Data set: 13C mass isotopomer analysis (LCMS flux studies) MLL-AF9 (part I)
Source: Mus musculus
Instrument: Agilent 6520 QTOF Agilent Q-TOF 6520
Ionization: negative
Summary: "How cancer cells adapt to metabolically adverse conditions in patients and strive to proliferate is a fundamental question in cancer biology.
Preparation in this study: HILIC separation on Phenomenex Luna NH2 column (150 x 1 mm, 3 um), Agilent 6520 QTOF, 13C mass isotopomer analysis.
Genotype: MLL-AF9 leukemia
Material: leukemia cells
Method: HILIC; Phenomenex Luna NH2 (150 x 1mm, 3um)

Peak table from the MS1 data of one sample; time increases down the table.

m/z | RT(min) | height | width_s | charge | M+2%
820.612 | 8.95 | 1.6e3 | 10 | - | -
517.149 | 8.95 | 1.5e3 | 114 | - | -
199.036 | 8.95 | 1.4e3 | 12 | - | -
365.135 | 8.97 | 6.0e3 | 28 | - | -
792.541 | 8.97 | 2.4e3 | 60 | - | -
713.186 | 8.97 | 1.6e3 | 221 | - | -
678.456 | 8.97 | 1.6e3 | 17 | - | -
445.224 | 8.97 | 1.5e3 | 26 | 1 | -
399.051 | 8.98 | 3.1e3 | 126 | - | -
172.094 | 8.98 | 2.6e3 | 33 | - | -
822.591 | 8.98 | 1.4e3 | 7 | - | -
364.149 | 9.00 | 2.7e3 | 32 | - | -
217.007 | 9.00 | 2.0e3 | 6 | - | -
840.419 | 9.00 | 1.8e3 | 7 | - | -
401.111 | 9.00 | 1.8e3 | 21 | - | -
712.323 | 9.00 | 1.7e3 | 41 | - | -
599.235 | 9.00 | 1.5e3 | 20 | - | -
829.284 | 9.00 | 1.3e3 | 74 | - | -
172.061 | 9.02 | 3.8e3 | 33 | - | -
171.137 | 9.02 | 2.0e3 | 168 | - | -
820.625 | 9.02 | 2.0e3 | 64 | - | -
655.340 | 9.02 | 1.8e3 | 42 | - | -
329.092 | 9.02 | 1.3e3 | 10 | - | -
289.059 | 9.03 | 1.8e3 | 55 | - | -
235.179 | 9.03 | 1.4e3 | 106 | - | -
850.623 | 9.03 | 1.3e3 | 7 | - | -
405.154 | 9.05 | 4.6e3 | 234 | - | -
400.127 | 9.05 | 1.7e3 | 23 | - | -
261.057 | 9.05 | 1.7e3 | 23 | - | -
808.565 | 9.05 | 1.5e3 | 44 | - | -
366.138 | 9.05 | 1.5e3 | 26 | - | -
218.991 | 9.05 | 1.3e3 | 5 | - | -
638.209 | 9.07 | 2.2e3 | 112 | - | -
203.101 | 9.08 | 3.7e3 | 36 | - | -
697.174 | 9.08 | 1.5e3 | 114 | - | -
254.079 | 9.10 | 3.1e3 | 38 | - | -
217.003 | 9.10 | 2.1e3 | 9 | - | -
520.265 | 9.10 | 1.8e3 | 14 | - | -
864.579 | 9.10 | 1.8e3 | 36 | - | -
304.063 | 9.10 | 1.3e3 | 16 | - | -
711.320 | 9.12 | 4.2e3 | 40 | - | -
261.054 | 9.12 | 1.5e3 | 18 | - | -
716.525 | 9.12 | 1.3e3 | 26 | - | -
807.567 | 9.13 | 2.3e3 | 127 | - | -
822.588 | 9.13 | 1.5e3 | 23 | - | -
577.499 | 9.13 | 1.5e3 | 11 | - | -
790.569 | 9.13 | 1.2e3 | 51 | - | -
805.568 | 9.15 | 4.6e3 | 162 | - | -
649.470 | 9.15 | 1.4e3 | 21 | - | -
718.493 | 9.15 | 1.3e3 | 39 | - | -
702.542 | 9.15 | 1.3e3 | 39 | - | -
829.598 | 9.17 | 2.1e3 | 7 | - | -
423.089 | 9.17 | 1.6e3 | 13 | - | -
844.615 | 9.17 | 1.3e3 | 28 | - | -
820.632 | 9.18 | 1.9e3 | 9 | - | -
199.067 | 9.18 | 1.9e3 | 18 | - | -
406.157 | 9.18 | 1.7e3 | 152 | - | -
821.586 | 9.18 | 1.6e3 | 44 | - | -
633.490 | 9.18 | 1.5e3 | 25 | - | -
675.485 | 9.20 | 2.4e3 | 28 | - | -
321.079 | 9.20 | 2.3e3 | 19 | - | -
619.434 | 9.20 | 2.2e3 | 30 | - | -
347.091 | 9.20 | 1.4e3 | 26 | - | -
699.498 | 9.20 | 1.3e3 | 27 | - | -
207.068 | 9.22 | 3.1e3 | 189 | - | -
208.933 | 9.22 | 1.4e3 | 35 | - | -
256.077 | 9.22 | 1.3e3 | 19 | - | -
496.266 | 9.23 | 5.1e3 | 13 | 1 | -
747.514 | 9.23 | 4.2e3 | 148 | - | -
400.122 | 9.23 | 1.5e3 | 10 | - | -
806.565 | 9.25 | 4.9e3 | 137 | - | -
465.146 | 9.25 | 3.0e3 | 43 | - | -
648.468 | 9.25 | 3.0e3 | 28 | - | -
258.921 | 9.25 | 2.1e3 | 48 | - | -
400.053 | 9.25 | 2.0e3 | 35 | - | -
251.102 | 9.25 | 1.7e3 | 27 | - | -
438.161 | 9.25 | 1.3e3 | 32 | - | -
323.078 | 9.27 | 1.7e3 | 34 | - | -
914.585 | 9.28 | 1.7e3 | 82 | 1 | -
661.531 | 9.28 | 1.7e3 | 53 | - | -
152.995 | 9.28 | 1.3e3 | 30 | - | -
620.451 | 9.28 | 1.3e3 | 21 | - | -
345.090 | 9.30 | 3.2e3 | 44 | - | -
321.082 | 9.30 | 2.4e3 | 23 | - | -
744.539 | 9.30 | 1.9e3 | 124 | - | -
580.078 | 9.30 | 1.5e3 | 81 | - | -
199.071 | 9.30 | 1.3e3 | 12 | - | -
502.100 | 9.32 | 2.0e3 | 136 | - | -
773.526 | 9.32 | 1.8e3 | 111 | - | -
796.544 | 9.32 | 1.4e3 | 9 | - | -
130.043 | 9.33 | 3.7e3 | 38 | - | -
848.644 | 9.33 | 3.3e3 | 137 | - | -
509.225 | 9.33 | 3.0e3 | 38 | - | -
217.006 | 9.33 | 2.2e3 | 16 | - | -
146.064 | 9.35 | 3.6e3 | 5 | - | -
314.134 | 9.37 | 1.5e3 | 45 | - | -
660.544 | 9.37 | 1.4e3 | 24 | - | -
913.580 | 9.38 | 2.9e3 | 106 | - | -
230.113 | 9.40 | 1.9e3 | 41 | - | -
869.412 | 9.40 | 1.6e3 | 45 | - | -
